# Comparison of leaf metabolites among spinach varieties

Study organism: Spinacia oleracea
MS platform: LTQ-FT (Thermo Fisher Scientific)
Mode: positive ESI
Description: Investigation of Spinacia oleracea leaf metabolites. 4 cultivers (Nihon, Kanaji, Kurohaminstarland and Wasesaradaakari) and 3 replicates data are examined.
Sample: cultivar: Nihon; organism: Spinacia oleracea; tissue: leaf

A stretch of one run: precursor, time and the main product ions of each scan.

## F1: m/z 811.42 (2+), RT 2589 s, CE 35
LARGE, over 50%: 736.96
MEDIUM, 10 to 50%: 666.33,680.17,680.93,722.83,793.58,1165.49
SMALL, up to 10%: 788.34,1164.42,1222.54

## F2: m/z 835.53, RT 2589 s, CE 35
LARGE, over 50%: 696.47,752.62,803.04
MEDIUM, 10 to 50%: 548.72,553.99,682.60,738.05,753.61,794.87,817.72

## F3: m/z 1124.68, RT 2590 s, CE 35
LARGE, over 50%: 1066.61
MEDIUM, 10 to 50%: 1065.81,1106.62
SMALL, up to 10%: 995.61,1038.70,1096.64

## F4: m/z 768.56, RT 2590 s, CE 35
LARGE, over 50%: 599.45

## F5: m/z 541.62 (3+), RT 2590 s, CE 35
LARGE, over 50%: 736.71
MEDIUM, 10 to 50%: 491.56,509.97,737.38
SMALL, up to 10%: 497.67,498.30,525.19,525.96,582.99,680.14

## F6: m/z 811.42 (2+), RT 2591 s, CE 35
LARGE, over 50%: 680.35,736.80
MEDIUM, 10 to 50%: 666.27,722.94,737.48,788.52,1165.53
SMALL, up to 10%: 728.04,1164.51,1222.60

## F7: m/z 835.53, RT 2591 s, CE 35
LARGE, over 50%: 696.22,752.96,803.08
MEDIUM, 10 to 50%: 548.62,575.15,683.54,739.21,794.19,794.93,817.54

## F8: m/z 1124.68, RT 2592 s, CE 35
LARGE, over 50%: 1066.52
MEDIUM, 10 to 50%: 1106.60
SMALL, up to 10%: 994.92,995.61,1038.65,1067.53,1096.72

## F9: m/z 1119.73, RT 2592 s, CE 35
LARGE, over 50%: 808.66,985.38,989.35,1060.41,1075.70,1088.45,1092.92,1101.04
MEDIUM, 10 to 50%: 631.64,863.49

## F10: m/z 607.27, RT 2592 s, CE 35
LARGE, over 50%: 395.26
SMALL, up to 10%: 363.21,396.27,575.19

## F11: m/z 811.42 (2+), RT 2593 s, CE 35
LARGE, over 50%: 736.75
MEDIUM, 10 to 50%: 666.54,680.19,680.91,722.76,737.44,788.45,793.65,1165.51
SMALL, up to 10%: 1222.46

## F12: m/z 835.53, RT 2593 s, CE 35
LARGE, over 50%: 802.67,803.65
MEDIUM, 10 to 50%: 554.59,623.57,682.66,696.49,752.91,754.01,794.13,817.50

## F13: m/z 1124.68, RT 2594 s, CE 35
LARGE, over 50%: 1066.55
MEDIUM, 10 to 50%: 1106.71
SMALL, up to 10%: 995.43,1038.60,1096.69

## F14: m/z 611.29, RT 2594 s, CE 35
LARGE, over 50%: 398.21,399.24,449.28,450.20
MEDIUM, 10 to 50%: 195.11,367.19,397.20,438.23,448.24,579.24

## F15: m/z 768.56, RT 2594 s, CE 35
LARGE, over 50%: 599.45

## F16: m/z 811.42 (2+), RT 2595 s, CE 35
LARGE, over 50%: 680.17,736.75
MEDIUM, 10 to 50%: 666.41,680.93,722.72,737.47,788.29,794.01,1164.67,1165.55

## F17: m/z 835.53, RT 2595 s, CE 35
LARGE, over 50%: 696.57,752.79,802.82
MEDIUM, 10 to 50%: 695.73,753.51,793.99,794.91,803.51,817.17,818.31

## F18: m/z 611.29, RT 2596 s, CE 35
LARGE, over 50%: 398.25,399.20,449.21,450.13
MEDIUM, 10 to 50%: 195.20,366.28,397.27,437.18,448.31,579.26

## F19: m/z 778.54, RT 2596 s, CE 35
LARGE, over 50%: 457.32,663.52,760.29
MEDIUM, 10 to 50%: 455.49,597.10,655.87,680.35,719.15,742.64,761.10

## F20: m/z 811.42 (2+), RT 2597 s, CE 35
LARGE, over 50%: 680.47,736.73
MEDIUM, 10 to 50%: 666.14,722.98,728.11,737.56,788.49,793.59,1165.51,1222.50

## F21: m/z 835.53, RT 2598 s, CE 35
LARGE, over 50%: 696.48,752.86,802.75
MEDIUM, 10 to 50%: 579.53,738.87,794.41,817.53
SMALL, up to 10%: 602.56,697.17,766.73

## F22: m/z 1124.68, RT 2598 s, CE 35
LARGE, over 50%: 1066.55
MEDIUM, 10 to 50%: 1106.64
SMALL, up to 10%: 995.01,995.62,1038.67,1062.61,1067.65,1096.59

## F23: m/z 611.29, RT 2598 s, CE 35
LARGE, over 50%: 398.25,399.26,449.22,450.27
MEDIUM, 10 to 50%: 195.09,367.26,397.16,438.23,448.31,579.38

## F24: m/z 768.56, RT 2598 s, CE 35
LARGE, over 50%: 599.40

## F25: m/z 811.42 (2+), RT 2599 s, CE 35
LARGE, over 50%: 680.36,736.91
MEDIUM, 10 to 50%: 666.51,722.93,788.35,1165.49
SMALL, up to 10%: 793.68,1066.49,1221.63,1222.59

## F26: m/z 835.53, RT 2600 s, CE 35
LARGE, over 50%: 802.81
MEDIUM, 10 to 50%: 553.45,558.96,696.56,738.66,752.85,794.26,795.08,803.43,818.33

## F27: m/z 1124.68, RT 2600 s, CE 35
LARGE, over 50%: 1066.49
MEDIUM, 10 to 50%: 1106.60
SMALL, up to 10%: 864.46,995.57,1038.53,1096.58

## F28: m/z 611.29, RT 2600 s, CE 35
LARGE, over 50%: 398.19,399.19,449.21,450.23
MEDIUM, 10 to 50%: 195.20,366.23,397.18,448.22,578.66,579.42

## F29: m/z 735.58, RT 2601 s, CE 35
LARGE, over 50%: 319.17,504.55,507.93,693.96,717.62
MEDIUM, 10 to 50%: 322.16,479.38,502.19,505.56,506.36

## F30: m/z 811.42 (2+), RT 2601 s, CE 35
LARGE, over 50%: 680.37,736.91
MEDIUM, 10 to 50%: 666.43,722.68,788.54,1165.53
SMALL, up to 10%: 728.15,793.68,1164.69,1222.54

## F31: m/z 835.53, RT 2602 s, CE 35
LARGE, over 50%: 752.68,802.88
MEDIUM, 10 to 50%: 682.27,687.79,696.42,740.01,744.57,794.26,804.10,817.99

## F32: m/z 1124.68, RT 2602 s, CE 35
LARGE, over 50%: 1066.60
MEDIUM, 10 to 50%: 1065.75,1106.65
SMALL, up to 10%: 995.64,1038.54,1096.74,1106.00

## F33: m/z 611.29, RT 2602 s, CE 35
LARGE, over 50%: 398.25,399.21,449.19,450.23
MEDIUM, 10 to 50%: 195.11,367.19,397.29,438.21,448.24,579.31

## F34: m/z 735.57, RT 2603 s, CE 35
LARGE, over 50%: 413.40,426.75,455.18,504.32,505.30,507.60,553.25
MEDIUM, 10 to 50%: 319.14,705.43,718.50

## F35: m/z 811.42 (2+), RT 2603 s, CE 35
LARGE, over 50%: 680.20,736.75
MEDIUM, 10 to 50%: 666.19,680.94,722.94,737.43,788.28,789.01,1164.55,1165.53

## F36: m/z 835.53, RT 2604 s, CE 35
LARGE, over 50%: 696.34,752.78,802.92,817.23
MEDIUM, 10 to 50%: 547.95,553.28,579.29,738.78,794.58,803.66

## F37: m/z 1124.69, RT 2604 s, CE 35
LARGE, over 50%: 1066.59
MEDIUM, 10 to 50%: 1106.60
SMALL, up to 10%: 864.63,995.62,1038.64,1065.65,1067.45,1096.56

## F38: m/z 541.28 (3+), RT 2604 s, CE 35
LARGE, over 50%: 736.50
MEDIUM, 10 to 50%: 491.31
SMALL, up to 10%: 497.77,509.58,525.15,525.80,582.91,626.31,679.73,680.40

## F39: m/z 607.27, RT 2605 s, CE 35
LARGE, over 50%: 395.18
SMALL, up to 10%: 363.20,396.25,575.16

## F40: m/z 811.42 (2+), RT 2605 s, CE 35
LARGE, over 50%: 680.19,736.72
MEDIUM, 10 to 50%: 666.15,680.97,723.09,737.41,788.29,793.65,1164.63,1165.53

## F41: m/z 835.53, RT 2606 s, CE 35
LARGE, over 50%: 752.83,794.40,803.28
MEDIUM, 10 to 50%: 526.48,548.37,682.33,696.03,739.20,743.95,810.53

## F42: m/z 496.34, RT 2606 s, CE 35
LARGE, over 50%: 478.28
MEDIUM, 10 to 50%: 184.13

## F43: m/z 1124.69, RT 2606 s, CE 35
LARGE, over 50%: 1066.49
MEDIUM, 10 to 50%: 1106.58
SMALL, up to 10%: 864.55,995.64,1038.54,1096.58

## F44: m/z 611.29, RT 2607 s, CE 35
LARGE, over 50%: 398.23,399.25,449.20,450.19
MEDIUM, 10 to 50%: 195.23,367.16,397.17,438.22,448.24,579.40

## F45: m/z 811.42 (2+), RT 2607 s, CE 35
LARGE, over 50%: 680.19,736.75
MEDIUM, 10 to 50%: 666.41,680.81,722.66,737.47,788.27,1165.55
SMALL, up to 10%: 788.96,793.63

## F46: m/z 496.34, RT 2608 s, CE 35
LARGE, over 50%: 478.31
MEDIUM, 10 to 50%: 184.18

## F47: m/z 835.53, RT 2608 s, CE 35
LARGE, over 50%: 802.89
MEDIUM, 10 to 50%: 610.27,682.28,696.23,741.85,752.86,760.77,794.42,803.92,817.56

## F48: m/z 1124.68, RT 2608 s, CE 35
LARGE, over 50%: 1066.63
MEDIUM, 10 to 50%: 1066.02,1106.67
SMALL, up to 10%: 864.55,899.54,995.57,1038.48,1062.56,1096.48,1106.07

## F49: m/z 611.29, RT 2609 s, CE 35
LARGE, over 50%: 398.23,399.25,449.20,450.21
MEDIUM, 10 to 50%: 195.20,196.13,367.20,397.18,448.19,579.39

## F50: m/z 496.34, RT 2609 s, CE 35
LARGE, over 50%: 478.32
MEDIUM, 10 to 50%: 184.26

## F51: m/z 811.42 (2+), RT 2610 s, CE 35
LARGE, over 50%: 680.26,736.74
MEDIUM, 10 to 50%: 666.23,681.09,722.92,737.56,788.35,793.66,1066.48,1165.51

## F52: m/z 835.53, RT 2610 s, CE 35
LARGE, over 50%: 696.20,696.80,794.20,795.13,802.77,803.37
MEDIUM, 10 to 50%: 682.21,767.25,818.02,825.86

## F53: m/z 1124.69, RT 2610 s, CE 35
LARGE, over 50%: 1066.54
MEDIUM, 10 to 50%: 1106.68
SMALL, up to 10%: 864.44,995.63,1038.70,1096.71

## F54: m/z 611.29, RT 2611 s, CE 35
LARGE, over 50%: 398.22,399.21,449.22,450.26
MEDIUM, 10 to 50%: 195.13,367.24,397.23,438.12,448.16,579.33

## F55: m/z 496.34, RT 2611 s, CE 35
LARGE, over 50%: 478.34
MEDIUM, 10 to 50%: 184.21

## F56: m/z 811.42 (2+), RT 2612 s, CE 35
LARGE, over 50%: 736.74
MEDIUM, 10 to 50%: 666.54,680.18,680.97,722.75,737.40,788.26,793.57,1164.56,1165.53

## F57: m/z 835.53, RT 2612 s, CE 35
LARGE, over 50%: 682.22,696.65,739.02,752.74,753.39,794.31,795.01,802.81,817.39
MEDIUM, 10 to 50%: 803.61

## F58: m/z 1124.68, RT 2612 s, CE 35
LARGE, over 50%: 1066.65
MEDIUM, 10 to 50%: 1065.97,1106.70
SMALL, up to 10%: 864.42,995.66,1038.65,1096.76,1106.08

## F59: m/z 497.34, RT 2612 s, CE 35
LARGE, over 50%: 479.28
MEDIUM, 10 to 50%: 184.13
SMALL, up to 10%: 185.19

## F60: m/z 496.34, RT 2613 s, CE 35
LARGE, over 50%: 478.29
MEDIUM, 10 to 50%: 184.11
